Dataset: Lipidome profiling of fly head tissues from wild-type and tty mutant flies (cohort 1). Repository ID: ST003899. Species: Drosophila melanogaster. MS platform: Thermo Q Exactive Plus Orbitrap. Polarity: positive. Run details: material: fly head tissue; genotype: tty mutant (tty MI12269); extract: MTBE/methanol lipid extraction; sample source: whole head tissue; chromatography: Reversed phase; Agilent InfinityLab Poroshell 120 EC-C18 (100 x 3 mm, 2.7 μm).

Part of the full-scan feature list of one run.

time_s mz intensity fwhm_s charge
598 371.352 7.5e5 12 1
598 350.326 1.9e5 20 -
598 309.240 1.3e5 12 -
598 388.378 1.2e5 12 1
598 355.070 1.1e5 12 -
598 458.457 1.1e5 10 1
598 476.338 1.0e5 13 -
598 422.338 8.6e4 11 -
598 584.473 8.5e4 18 1
598 318.272 8.1e4 12 -
598 333.242 1.3e5 28 -
598 609.395 1.3e5 17 -
598 338.342 1.3e5 20 -
598 376.284 1.1e5 12 1
598 332.258 9.3e4 12 -
598 547.419 7.2e4 11 -
599 440.314 3.6e5 12 -
599 317.268 3.2e5 14 -
599 394.337 1.4e5 13 -
600 490.290 3.0e5 12 -
600 373.367 1.2e5 10 -
600 540.447 1.1e5 19 -
600 525.276 1.0e5 15 -
600 334.295 9.6e4 15 -
600 395.350 1.1e5 11 1
601 441.317 8.1e4 13 -
601 393.334 6.0e5 12 -
601 489.335 4.5e5 10 1
601 339.250 2.1e5 13 1
601 416.410 2.0e5 12 1
601 359.273 1.5e5 12 -
601 337.346 1.4e5 11 1
601 446.363 1.4e5 13 -
601 506.324 7.0e4 13 -
602 511.318 2.7e5 11 1
602 491.293 7.1e4 14 -
603 333.300 1.1e5 17 -
603 454.389 2.0e5 17 -
603 412.295 1.3e5 11 -
603 470.457 7.7e4 12 -
